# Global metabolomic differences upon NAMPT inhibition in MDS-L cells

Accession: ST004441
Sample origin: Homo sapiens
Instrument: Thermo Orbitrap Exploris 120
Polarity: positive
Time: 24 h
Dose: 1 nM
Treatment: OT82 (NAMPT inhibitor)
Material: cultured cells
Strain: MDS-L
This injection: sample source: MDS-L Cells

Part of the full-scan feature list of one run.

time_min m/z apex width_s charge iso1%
2.44 336.311 4.7e4 3 - -
2.44 134.097 3.8e4 4 - -
2.44 371.327 3.6e4 5 - -
2.44 242.096 3.5e4 6 - -
2.44 342.869 3.5e4 5 - -
2.44 592.814 3.5e4 5 - -
2.45 313.235 2.5e5 2 - -
2.45 428.373 1.1e5 4 - -
2.45 252.876 9.0e4 14 - -
2.45 91.055 8.9e4 4 - -
2.45 430.389 7.3e4 5 - -
2.45 308.280 7.2e4 1 - -
2.45 523.267 6.1e4 1 - -
2.45 291.253 5.3e4 1 - -
2.45 524.826 5.0e4 2 - -
2.45 536.166 4.5e4 22 - -
2.45 751.546 4.1e4 4 - -
2.45 378.901 3.9e4 2 - -
2.45 793.545 3.3e4 4 - -
2.46 467.102 2.7e5 7 1 39
2.46 268.300 9.1e4 5 - -
2.46 530.840 5.6e4 4 - -
2.46 658.475 5.4e4 1 - -
2.46 99.014 5.1e4 3 - -
2.46 134.095 3.0e4 5 - -
2.46 354.895 7.9e4 14 - -
2.46 445.120 7.2e4 4 - -
2.46 527.402 4.1e4 3 - -
2.46 462.147 3.9e4 5 - -
2.46 686.439 3.0e4 3 - -
2.47 371.183 8.6e4 2 - -
2.47 269.209 6.9e4 2 - -
2.47 614.448 6.7e4 2 - -
2.47 619.403 6.4e4 1 - -
2.47 99.512 5.9e4 2 - -
2.47 456.839 5.6e4 8 - -
2.47 105.042 5.3e4 7 - -
2.47 459.235 3.7e4 1 - -
2.47 766.535 3.8e4 5 1 55
2.47 570.422 1.1e5 2 - -
2.47 575.377 6.4e4 1 - -
2.47 84.081 5.1e4 1 - -
2.47 250.178 5.0e4 3 - -
2.47 111.522 4.5e4 4 - -
2.47 164.930 3.6e4 2 - -
2.47 746.607 3.2e4 2 - -
2.48 87.092 3.7e5 3 - -
2.48 126.103 2.4e5 3 - -
2.48 101.071 1.9e5 2 - -
2.48 97.076 1.7e5 2 - -
2.48 111.092 1.7e5 2 - -
2.48 531.351 1.3e5 2 1 39
2.48 110.071 1.2e5 3 - -
2.48 95.061 1.1e5 2 - -
2.48 107.061 1.0e5 2 - -
2.48 526.395 9.1e4 1 - -
2.48 70.065 8.5e4 2 - -
2.48 125.071 7.8e4 2 - -
2.48 99.092 6.9e4 3 - -
2.48 72.081 5.8e4 4 - -
2.48 74.060 4.7e4 2 - -
2.48 101.108 4.0e4 3 - -
2.48 82.053 3.8e4 2 - -
2.48 184.889 8.2e4 9 - -
2.48 394.329 3.8e4 2 - -
2.48 725.532 3.6e4 8 - -
2.48 283.224 3.2e4 2 - -
2.48 431.393 3.0e4 4 - -
2.49 487.325 8.7e4 2 - -
2.49 678.479 5.7e4 2 - -
2.49 722.506 3.8e4 2 - -
2.49 343.212 3.6e4 4 - -
2.49 443.298 1.2e5 2 1 41
2.49 88.509 3.8e4 2 - -
2.49 111.519 2.9e4 3 - -
2.50 112.112 1.8e5 12 - -
2.50 427.221 4.4e4 3 - -
2.50 448.291 1.6e5 8 1 27
2.50 399.272 1.6e5 1 1 16
2.50 634.453 7.5e4 2 1 36
2.50 602.351 5.5e4 2 - -
2.50 438.342 5.4e4 1 - -
2.50 674.505 4.8e4 1 - -
2.50 462.366 3.7e4 1 - -
2.50 441.189 3.7e4 2 - -
2.50 772.525 3.4e4 5 - -
2.50 114.128 3.3e4 29 - -
2.50 385.379 2.9e4 3 - -
2.51 355.246 9.1e4 1 - -
2.51 590.427 7.9e4 2 1 43
2.51 75.100 7.1e4 10 - -
2.51 320.864 7.1e4 16 - -
2.51 692.835 6.2e4 12 - -
2.51 462.852 6.1e4 14 - -
2.51 184.889 6.0e4 8 - -
2.51 487.339 5.1e4 2 - -
2.51 579.275 4.6e4 2 - -
2.51 639.408 2.9e4 2 - -
2.51 103.956 9.2e4 9 - -
2.51 388.851 6.1e4 15 - -
2.51 630.479 4.3e4 2 - -
2.51 361.271 3.6e4 2 - -
2.51 99.014 3.5e4 3 - -
2.52 83.060 3.6e5 1 - -
2.52 99.055 2.6e5 1 - -
2.52 111.092 1.6e5 1 - -
2.52 113.107 1.0e5 1 - -
2.52 546.400 6.4e4 2 1 38
2.52 409.383 4.2e4 7 - -
2.52 154.134 3.7e4 3 - -
2.52 161.082 3.3e4 2 - -
2.52 163.098 8.6e4 2 - -
2.52 551.356 4.4e4 2 - -
2.52 176.106 4.3e4 5 - -
2.52 95.061 4.0e4 2 - -
2.52 586.453 5.6e4 2 1 27
2.52 202.109 4.1e4 3 - -
2.52 659.476 3.8e4 2 - -
2.52 591.409 3.4e4 1 - -
2.52 547.382 3.4e4 2 - -
2.53 507.272 3.3e5 1 1 34
2.53 530.348 2.8e5 1 1 39
2.53 463.303 1.3e5 2 1 26
2.53 542.427 8.8e4 1 1 30
2.53 507.330 8.7e4 2 1 30
2.53 523.246 6.8e4 1 - -
2.53 502.374 6.5e4 2 1 30
2.53 414.322 5.4e4 2 - -
2.53 453.167 3.5e4 6 - -
2.53 828.810 3.1e4 4 - -
2.53 419.277 1.2e5 2 1 23
2.53 458.348 8.0e4 2 - -
2.53 502.317 5.0e4 1 - -
2.53 696.650 4.3e4 8 - -
2.53 503.356 3.8e4 2 - -
2.54 460.270 1.1e5 6 1 35
2.54 498.400 8.1e4 2 1 36
2.54 190.135 4.7e4 2 - -
2.54 398.326 3.5e4 2 - -
2.54 370.295 3.2e4 2 - -
2.54 363.251 3.8e5 2 1 23
2.54 375.251 8.8e4 2 1 29
2.54 386.326 4.1e4 2 - -
2.54 358.295 3.7e4 2 - -
2.55 89.507 2.6e5 8 - -
2.55 459.330 8.6e4 2 - -
2.55 454.374 9.3e4 2 1 23
2.55 422.882 6.1e4 14 - -
2.55 443.240 6.0e4 2 - -
2.55 531.860 5.4e4 1 2 41
2.56 415.303 1.6e5 2 1 25
2.56 529.382 5.4e4 1 2 57
2.56 708.512 4.4e4 9 1 57
2.56 760.823 3.9e4 8 - -
2.56 116.082 3.9e4 5 - -
2.56 371.277 2.3e5 2 1 23
2.56 410.348 8.7e4 2 1 23
2.56 366.321 7.5e4 2 1 23
2.56 624.848 7.3e4 12 - -
2.56 509.847 7.1e4 2 2 45
2.56 445.120 7.0e4 2 1 29
2.56 507.369 6.1e4 1 2 71
2.56 480.157 5.7e4 1 - -
2.56 801.553 4.5e4 5 1 44
2.56 511.199 4.1e4 1 - -
2.56 512.325 3.9e4 2 - -
2.56 394.353 3.6e4 2 - -
2.56 214.216 3.5e4 2 - -
2.56 349.295 3.4e4 1 - -
2.56 534.274 3.3e4 1 - -
2.57 99.055 4.8e5 3 - -
2.57 83.061 4.4e5 1 - -
2.57 128.118 2.3e5 5 - -
2.57 163.098 1.1e5 2 - -
2.57 463.131 9.4e4 2 1 36
2.57 153.113 7.4e4 3 - -
2.57 501.087 6.2e4 2 - -
2.57 95.061 6.1e4 2 - -
2.57 438.197 4.0e4 7 - -
2.57 322.295 7.1e4 2 - -
2.57 350.327 6.4e4 2 - -
2.57 305.269 5.2e4 2 - -
2.57 327.251 2.7e5 2 1 17
2.57 487.834 1.0e5 2 2 41
2.57 485.356 8.2e4 2 2 50
2.57 838.839 7.7e4 10 - -
2.57 822.483 4.6e4 4 1 65
2.57 490.311 4.2e4 2 2 55
2.58 110.522 7.4e4 5 - -
2.58 113.071 4.5e5 2 1 6
2.58 465.820 1.1e5 2 2 53
2.58 463.343 1.0e5 2 2 61
2.58 283.224 8.3e4 2 - -
2.58 468.298 4.6e4 2 - -
2.58 399.214 3.0e4 6 - -
2.59 443.807 1.8e5 2 2 44
2.59 441.330 9.6e4 2 2 46
2.59 111.092 7.5e4 4 - -
2.59 446.285 6.6e4 2 2 51
2.60 702.864 1.7e5 9 - -
2.60 770.851 1.0e5 10 - -
2.60 502.293 4.6e4 7 - -
2.60 906.826 4.2e4 9 - -
2.60 341.266 4.2e4 2 - -
2.60 311.219 4.1e4 1 - -
2.60 421.794 1.1e5 2 2 40
2.60 424.272 7.1e4 2 2 44
2.60 722.555 4.3e4 7 1 48
2.61 383.101 3.1e4 4 - -
2.61 378.322 4.1e4 2 - -
2.61 402.259 3.5e4 2 - -
2.61 776.575 4.4e4 1 1 42
2.61 781.530 3.6e4 2 1 45
2.62 676.265 5.0e4 2 - -
2.62 700.314 4.5e5 2 1 36
2.62 727.275 4.0e5 2 1 41
2.62 795.263 1.4e5 2 1 41
2.62 974.959 1.1e5 1 - -
2.62 863.250 9.5e4 2 1 39
2.62 680.348 7.4e4 1 - -
2.62 737.503 6.8e4 2 1 32
2.62 972.481 6.0e4 1 2 106
2.62 931.237 4.6e4 2 1 48
2.62 696.342 3.7e4 1 - -
2.63 556.442 4.4e5 2 1 32
2.63 561.398 2.4e5 2 1 27
2.63 710.395 8.8e4 2 1 44
2.63 407.656 3.0e4 2 - -
2.63 517.371 3.8e5 2 1 33
2.63 675.262 1.3e5 3 - -
2.63 202.135 8.1e4 2 - -
2.63 693.476 7.0e4 2 1 41
2.64 688.521 1.3e5 2 1 42
2.64 540.447 3.2e4 2 - -
2.65 644.495 2.3e5 2 1 34
2.65 649.450 9.3e4 2 1 39
2.65 496.421 7.0e4 3 1 32
2.65 574.317 5.0e4 2 - -
2.65 426.370 3.0e4 2 - -
2.65 409.293 4.2e4 2 - -
2.66 548.301 4.7e5 2 1 35
2.66 531.274 3.2e5 2 1 34
2.66 600.469 3.0e5 2 1 35
2.66 569.230 1.9e5 2 1 36
2.66 605.424 1.6e5 2 1 34
2.66 452.395 8.7e4 2 1 30
2.66 110.522 5.8e4 3 - -
2.66 604.364 3.5e4 2 1 47
2.66 99.055 4.0e5 1 - -
2.66 83.061 3.8e5 1 - -
2.66 87.092 2.7e5 2 - -
2.66 128.118 2.7e5 1 - -
2.66 408.368 2.0e5 3 1 27
2.66 126.103 1.7e5 2 - -
2.66 363.311 1.7e5 3 1 22
2.66 111.092 1.3e5 2 - -
2.66 140.082 1.3e5 2 - -
2.66 163.098 1.1e5 2 - -
2.66 153.113 1.0e5 2 - -
2.66 112.087 1.0e5 2 - -
2.66 123.079 9.3e4 5 - -
2.66 113.107 8.5e4 1 - -
2.66 110.071 7.8e4 4 - -
2.66 97.076 7.6e4 3 - -
2.66 179.093 7.2e4 2 - -
2.66 98.071 5.5e4 4 - -
2.66 99.092 5.2e4 2 - -
2.66 70.065 5.0e4 1 - -
2.66 167.129 4.9e4 2 - -
2.66 95.061 4.8e4 3 - -
2.66 160.074 4.2e4 2 - -
2.66 138.103 4.1e4 3 - -
2.66 107.061 4.1e4 2 - -
2.66 195.123 4.1e4 3 - -
2.66 136.087 3.7e4 3 - -
2.66 494.842 3.5e4 3 2 51
2.66 101.035 3.4e4 4 - -
2.66 176.106 3.1e4 7 - -
2.67 297.240 1.1e5 3 1 23
2.67 407.277 8.7e4 2 - -
2.67 151.096 5.3e4 3 - -
2.67 430.353 3.0e4 1 - -
2.67 336.311 2.0e5 3 1 22
2.67 427.246 1.6e5 2 1 33
2.67 450.322 7.0e4 2 - -
2.68 364.342 2.3e5 3 1 18
2.68 122.071 4.2e4 3 - -
2.68 96.068 2.9e4 3 - -
2.68 472.828 4.4e4 2 - -
2.69 343.787 4.9e4 24 - -
2.69 470.351 3.9e4 3 2 52
2.69 453.293 3.0e4 3 - -
2.70 202.109 3.2e4 5 - -
2.70 450.815 5.8e4 3 2 41
2.70 714.214 3.9e4 9 - -
2.70 409.293 3.5e4 2 - -
2.70 428.802 5.0e4 3 2 45
2.70 448.337 4.4e4 3 - -
2.71 684.203 1.0e5 17 - -
2.71 857.205 7.4e4 9 - -
2.71 429.261 5.6e4 2 1 30
2.71 431.279 4.2e4 2 - -
2.71 822.523 3.8e4 18 - -
2.72 319.284 1.0e5 2 1 20
2.72 746.567 5.1e4 5 1 43
2.72 686.201 4.0e4 19 - -
2.72 872.182 2.9e4 7 - -
2.73 879.284 3.1e4 8 1 82
2.73 850.252 6.2e4 9 - -
2.74 297.240 2.5e5 2 1 19
2.74 110.522 4.8e4 3 - -
2.74 111.020 2.0e5 10 - -
2.74 878.283 4.4e4 8 - -
2.75 407.277 5.6e4 2 1 26
2.75 376.319 4.8e4 2 1 28
2.75 658.511 1.4e5 3 1 38
2.75 855.207 1.3e5 9 1 68
2.75 702.537 7.7e4 3 1 36
2.75 663.466 6.5e4 3 1 37
2.75 707.492 3.4e4 3 - -
2.75 427.246 8.5e4 2 1 23
2.75 851.252 5.8e4 8 1 67
2.75 871.181 3.9e4 9 - -
2.75 450.321 3.0e4 2 - -
2.76 615.488 9.2e4 3 - -
2.76 99.055 2.9e5 1 - -
2.76 83.060 2.0e5 2 - -
2.76 128.118 1.6e5 3 - -
2.76 87.092 1.4e5 3 - -
2.76 126.103 8.3e4 3 - -
2.76 111.092 7.8e4 1 - -
2.76 153.113 6.9e4 1 - -
2.76 179.093 5.3e4 2 - -
2.76 113.108 5.0e4 1 - -
2.76 155.129 4.8e4 1 - -
2.76 167.129 4.3e4 1 - -
2.77 614.484 2.7e5 3 - -
2.77 619.440 1.0e5 3 1 41
2.77 858.205 3.9e4 9 - -
2.78 374.303 9.2e4 2 1 23
2.79 570.458 3.9e5 3 1 30
2.79 685.204 5.6e4 26 - -
2.79 575.413 1.8e5 3 1 32
2.79 576.332 6.6e4 4 1 39
2.79 553.256 9.7e4 4 1 34
2.80 338.342 3.6e5 5 - -
2.80 531.387 2.5e5 3 1 31
2.80 123.079 1.0e5 2 - -
2.80 95.061 4.7e4 2 - -
2.80 510.437 4.1e4 4 1 39
2.80 466.410 7.5e4 3 1 31
2.81 422.384 2.3e5 4 1 26
2.81 377.326 1.6e5 4 - -
2.81 195.123 4.3e4 4 - -
2.81 484.412 3.1e4 3 - -
2.82 83.061 1.5e5 1 - -
2.82 99.055 1.4e5 1 - -
2.82 425.288 1.3e5 2 1 22
2.82 339.345 9.3e4 5 - -
2.82 378.330 4.2e4 4 - -
2.83 378.358 3.3e5 4 1 22
2.83 311.256 2.7e5 4 1 16
2.83 151.096 6.8e4 3 - -
2.84 110.522 3.6e4 2 - -
2.84 828.810 3.4e4 12 - -
2.84 99.055 3.5e5 1 - -
2.84 83.061 2.9e5 1 - -
2.84 111.092 7.6e4 1 - -
2.84 350.327 3.8e5 4 1 19
2.84 333.300 8.9e4 4 1 20
2.84 103.956 8.7e4 32 - -
2.84 906.826 4.6e4 28 - -
2.85 554.176 2.7e5 2 1 42
2.85 111.020 1.8e5 27 - -
2.85 582.208 1.7e5 2 1 41
2.85 575.106 1.1e5 2 1 44
2.85 371.101 8.9e4 2 1 25
2.85 450.379 4.4e4 3 1 38
2.85 537.150 2.9e4 2 - -
2.85 429.261 6.0e4 2 1 20
2.86 111.092 1.8e5 1 - -
2.86 101.071 1.7e5 1 - -
2.86 95.061 6.7e4 1 - -
2.86 125.090 5.1e4 1 - -
2.86 108.068 5.0e4 1 - -
2.86 72.081 3.6e4 5 - -
2.86 109.076 3.4e4 1 - -
2.88 140.068 7.5e4 32 - -
2.90 110.522 5.0e4 4 - -
2.90 502.293 3.0e4 6 - -
2.90 425.378 4.9e4 4 1 41
2.90 501.849 4.1e4 2 2 55
2.91 465.371 2.0e5 5 1 33
2.91 488.446 1.4e5 4 1 32
2.91 460.415 1.2e5 5 1 30
2.91 499.371 3.9e4 2 2 38
2.92 99.055 1.8e5 1 - -
2.92 111.092 5.7e4 1 - -
2.92 479.836 5.5e4 2 2 60
2.92 477.359 4.5e4 2 2 55
